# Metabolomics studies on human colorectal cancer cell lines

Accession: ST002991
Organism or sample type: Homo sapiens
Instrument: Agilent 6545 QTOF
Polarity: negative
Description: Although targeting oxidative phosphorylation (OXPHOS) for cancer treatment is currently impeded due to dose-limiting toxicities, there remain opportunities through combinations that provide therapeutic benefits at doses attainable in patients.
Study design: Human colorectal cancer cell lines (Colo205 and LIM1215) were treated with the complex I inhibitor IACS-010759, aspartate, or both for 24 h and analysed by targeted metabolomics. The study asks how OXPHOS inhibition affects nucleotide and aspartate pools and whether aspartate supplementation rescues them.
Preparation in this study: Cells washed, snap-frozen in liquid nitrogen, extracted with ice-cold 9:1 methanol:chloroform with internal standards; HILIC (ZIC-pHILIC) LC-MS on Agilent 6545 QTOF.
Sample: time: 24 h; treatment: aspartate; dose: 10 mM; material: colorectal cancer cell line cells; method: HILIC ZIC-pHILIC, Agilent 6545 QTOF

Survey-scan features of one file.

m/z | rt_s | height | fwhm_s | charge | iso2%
482.090 | 1034 | 2.0e3 | 6 | - | -
270.075 | 1035 | 6.6e3 | 13 | - | -
207.036 | 1035 | 3.2e3 | 21 | - | -
307.080 | 1035 | 2.7e3 | 16 | - | -
460.107 | 1035 | 2.0e3 | 11 | - | -
292.078 | 1035 | 5.9e3 | 14 | - | -
314.039 | 1035 | 2.5e3 | 13 | - | -
273.006 | 1035 | 2.5e3 | 18 | - | -
469.059 | 1036 | 2.5e3 | 14 | - | -
616.056 | 1036 | 2.1e3 | 26 | - | -
111.000 | 1036 | 2.0e3 | 11 | - | -
300.081 | 1037 | 5.1e3 | 12 | 1 | -
81.954 | 1037 | 3.5e3 | 21 | - | -
247.452 | 1037 | 2.0e3 | 7 | - | -
331.002 | 1037 | 2.6e3 | 17 | - | -
278.099 | 1037 | 2.1e3 | 16 | - | -
494.993 | 1037 | 2.0e3 | 7 | - | -
448.003 | 1038 | 3.8e3 | 24 | - | -
573.016 | 1038 | 2.3e3 | 16 | - | -
344.043 | 1038 | 2.2e3 | 16 | - | -
161.061 | 1039 | 4.2e3 | 29 | - | -
312.113 | 1039 | 3.7e3 | 14 | - | -
305.073 | 1039 | 2.5e3 | 19 | - | -
307.077 | 1039 | 2.1e3 | 7 | - | -
312.093 | 1039 | 7.0e3 | 14 | - | -
205.071 | 1039 | 6.6e3 | 20 | - | -
180.989 | 1039 | 3.3e3 | 148 | - | -
1046.008 | 1039 | 3.1e3 | 26 | - | -
594.994 | 1039 | 2.7e3 | 25 | - | -
205.088 | 1041 | 3.5e3 | 17 | - | -
271.023 | 1041 | 4.6e3 | 23 | - | -
163.999 | 1041 | 2.3e3 | 16 | - | -
448.028 | 1043 | 2.4e3 | 14 | - | -
309.030 | 1043 | 2.0e3 | 18 | - | -
279.045 | 1043 | 7.2e3 | 18 | - | -
134.048 | 1043 | 4.0e3 | 22 | - | -
301.007 | 1043 | 3.8e3 | 17 | - | -
544.991 | 1043 | 2.1e3 | 21 | - | -
625.002 | 1044 | 2.3e3 | 16 | - | -
444.995 | 1044 | 2.3e3 | 24 | - | -
265.067 | 1044 | 2.0e3 | 10 | - | -
331.010 | 1045 | 4.3e3 | 14 | - | -
267.072 | 1045 | 3.1e3 | 21 | - | -
287.068 | 1045 | 6.9e3 | 16 | - | -
1053.027 | 1045 | 2.5e3 | 20 | 1 | -
434.043 | 1045 | 2.0e3 | 17 | - | -
478.007 | 1045 | 2.0e3 | 17 | - | -
134.035 | 1046 | 7.0e3 | 20 | - | -
81.964 | 1046 | 2.4e3 | 14 | - | -
417.094 | 1047 | 6.1e3 | 11 | - | -
560.898 | 1047 | 4.6e3 | 19 | - | -
323.027 | 1047 | 4.4e3 | 18 | - | -
305.994 | 1047 | 3.1e3 | 13 | - | -
323.048 | 1047 | 2.8e3 | 18 | - | -
456.027 | 1047 | 2.6e3 | 15 | - | -
603.021 | 1047 | 2.0e3 | 16 | - | -
114.033 | 1047 | 6.1e3 | 20 | - | -
116.072 | 1047 | 4.7e3 | 22 | - | -
297.991 | 1048 | 4.6e3 | 20 | 1 | -
89.056 | 1048 | 3.5e3 | 14 | - | -
775.049 | 1048 | 3.1e3 | 15 | 1 | -
783.072 | 1048 | 2.1e3 | 14 | - | -
753.068 | 1049 | 2.6e3 | 17 | - | -
710.045 | 1049 | 4.3e3 | 21 | 1 | -
299.968 | 1049 | 3.5e3 | 18 | - | -
383.971 | 1049 | 2.7e3 | 15 | - | -
259.976 | 1050 | 3.8e3 | 20 | - | -
154.028 | 1051 | 6.3e3 | 20 | - | -
194.004 | 1051 | 4.2e3 | 17 | - | -
78.959 | 1051 | 3.7e3 | 5 | - | -
231.004 | 1051 | 2.7e3 | 41 | - | -
217.007 | 1051 | 2.4e3 | 17 | - | -
406.971 | 1051 | 2.2e3 | 18 | - | -
446.963 | 1051 | 2.1e3 | 18 | - | -
299.987 | 1051 | 2.3e3 | 7 | - | -
594.960 | 1051 | 2.2e3 | 75 | - | -
375.949 | 1052 | 6.8e3 | 19 | - | -
629.057 | 1052 | 2.7e3 | 21 | - | -
116.085 | 1052 | 2.5e3 | 26 | - | -
632.068 | 1053 | 2.2e3 | 19 | - | -
170.997 | 1053 | 2.5e3 | 24 | - | -
209.002 | 1053 | 2.0e3 | 18 | - | -
131.046 | 1054 | 4.3e3 | 19 | - | -
131.060 | 1054 | 3.0e3 | 18 | - | -
335.934 | 1054 | 2.8e3 | 22 | - | -
331.005 | 1054 | 2.8e3 | 5 | - | -
164.001 | 1054 | 2.7e3 | 25 | - | -
562.899 | 1054 | 2.4e3 | 15 | - | -
208.984 | 1055 | 4.9e3 | 13 | - | -
128.021 | 1055 | 3.7e3 | 172 | - | -
613.138 | 1056 | 4.3e3 | 18 | 1 | -
672.018 | 1056 | 3.8e3 | 16 | 1 | -
471.902 | 1056 | 2.3e3 | 14 | - | -
405.932 | 1056 | 2.2e3 | 18 | - | -
174.971 | 1056 | 3.9e3 | 5 | - | -
79.004 | 1056 | 2.4e3 | 23 | - | -
269.963 | 1056 | 2.1e3 | 25 | - | -
365.939 | 1057 | 2.7e3 | 14 | - | -
755.997 | 1057 | 2.4e3 | 17 | - | -
650.036 | 1058 | 4.9e3 | 20 | 1 | -
234.923 | 1058 | 3.5e3 | 9 | - | -
441.896 | 1058 | 2.0e3 | 16 | - | -
281.002 | 1059 | 2.1e3 | 11 | - | -
394.997 | 1060 | 3.1e3 | 23 | - | -
234.926 | 1060 | 3.4e3 | 14 | - | -
331.000 | 1061 | 2.1e3 | 9 | - | -
129.019 | 1062 | 3.3e3 | 21 | - | -
73.030 | 1062 | 4.0e3 | 20 | - | -
73.041 | 1063 | 2.8e3 | 16 | - | -
99.009 | 1064 | 3.6e3 | 17 | - | -
112.040 | 1064 | 2.6e3 | 22 | - | -
494.992 | 1064 | 2.1e3 | 23 | - | -
147.044 | 1064 | 6.5e3 | 20 | - | -
99.021 | 1064 | 2.2e3 | 14 | - | -
156.959 | 1066 | 3.1e3 | 11 | - | -
139.015 | 1066 | 2.0e3 | 42 | - | -
156.947 | 1066 | 4.9e3 | 19 | - | -
417.094 | 1066 | 3.0e3 | 9 | - | -
234.941 | 1066 | 2.0e3 | 16 | - | -
469.943 | 1067 | 2.6e3 | 141 | - | -
394.997 | 1068 | 2.8e3 | 8 | - | -
352.097 | 1068 | 2.8e3 | 59 | - | -
241.964 | 1068 | 2.2e3 | 29 | - | -
247.447 | 1068 | 2.0e3 | 5 | - | -
430.972 | 1070 | 2.0e3 | 122 | - | -
307.112 | 1070 | 3.0e3 | 11 | - | -
144.976 | 1071 | 4.4e3 | 19 | - | -
612.794 | 1071 | 3.3e3 | 37 | - | -
281.000 | 1071 | 2.1e3 | 3 | - | -
294.923 | 1072 | 6.9e3 | 74 | - | -
400.889 | 1072 | 5.6e3 | 6 | - | -
238.997 | 1073 | 2.1e3 | 22 | - | -
456.833 | 1073 | 2.1e3 | 45 | - | -
440.883 | 1074 | 3.7e3 | 3 | - | -
506.857 | 1074 | 2.6e3 | 7 | - | -
255.233 | 1074 | 2.3e3 | 20 | - | -
294.981 | 1074 | 2.1e3 | 130 | - | -
337.927 | 1074 | 3.0e3 | 3 | - | -
824.721 | 1074 | 2.7e3 | 34 | - | -
440.860 | 1076 | 7.1e3 | 46 | - | -
111.001 | 1077 | 2.4e3 | 106 | - | -
188.955 | 1078 | 7.7e3 | 100 | - | -
74.036 | 1078 | 3.8e3 | 22 | - | -
281.002 | 1078 | 2.4e3 | 10 | - | -
394.997 | 1079 | 2.9e3 | 33 | - | -
228.950 | 1079 | 6.4e3 | 88 | - | -
930.685 | 1079 | 2.1e3 | 39 | - | -
126.031 | 1079 | 2.0e3 | 22 | - | -
74.025 | 1080 | 6.7e3 | 21 | - | -
162.960 | 1080 | 3.9e3 | 78 | - | -
546.823 | 1080 | 3.5e3 | 39 | - | -
443.908 | 1080 | 2.2e3 | 17 | - | -
162.975 | 1080 | 2.2e3 | 76 | - | -
188.017 | 1081 | 3.9e3 | 17 | - | -
78.977 | 1081 | 2.3e3 | 7 | - | -
189.013 | 1082 | 3.5e3 | 22 | - | -
156.945 | 1083 | 4.8e3 | 16 | - | -
231.059 | 1084 | 3.9e3 | 14 | - | -
189.029 | 1084 | 2.5e3 | 9 | - | -
278.000 | 1084 | 2.1e3 | 16 | - | -
82.975 | 1085 | 2.1e3 | 62 | - | -
120.053 | 1086 | 4.8e3 | 35 | - | -
377.937 | 1086 | 2.0e3 | 24 | - | -
506.831 | 1087 | 4.0e3 | 41 | - | -
229.011 | 1087 | 2.0e3 | 26 | - | -
334.916 | 1088 | 5.8e3 | 87 | - | -
417.095 | 1088 | 2.4e3 | 11 | - | -
86.012 | 1089 | 4.3e3 | 189 | - | -
115.934 | 1090 | 2.2e3 | 87 | - | -
400.890 | 1092 | 5.3e3 | 23 | - | -
156.959 | 1092 | 2.5e3 | 7 | - | -
444.995 | 1092 | 2.3e3 | 16 | - | -
220.936 | 1097 | 2.1e3 | 34 | - | -
156.959 | 1098 | 2.8e3 | 5 | - | -
458.825 | 1099 | 2.2e3 | 26 | - | -
259.022 | 1099 | 2.0e3 | 28 | - | -
337.926 | 1100 | 3.4e3 | 59 | - | -
281.002 | 1100 | 2.4e3 | 20 | - | -
145.013 | 1100 | 2.1e3 | 22 | - | -
436.843 | 1101 | 2.1e3 | 29 | - | -
234.940 | 1101 | 2.0e3 | 9 | - | -
78.960 | 1102 | 9.5e3 | 9 | - | -
120.053 | 1102 | 5.4e3 | 49 | - | -
444.996 | 1102 | 2.2e3 | 8 | - | -
101.025 | 1102 | 2.9e3 | 22 | - | -
352.861 | 1102 | 2.7e3 | 37 | - | -
257.924 | 1104 | 2.0e3 | 13 | - | -
331.001 | 1104 | 2.3e3 | 37 | - | -
156.946 | 1105 | 4.9e3 | 30 | - | -
417.094 | 1105 | 2.8e3 | 14 | - | -
507.017 | 1106 | 2.5e3 | 6 | - | -
506.990 | 1106 | 4.3e3 | 19 | - | -
571.932 | 1106 | 3.0e3 | 20 | - | -
103.004 | 1106 | 2.8e3 | 45 | - | -
78.968 | 1107 | 7.4e3 | 92 | - | -
352.097 | 1107 | 2.5e3 | 24 | - | -
66.010 | 1107 | 2.1e3 | 29 | - | -
593.914 | 1108 | 2.5e3 | 19 | - | -
139.014 | 1108 | 2.0e3 | 7 | - | -
527.969 | 1108 | 8.5e3 | 19 | - | -
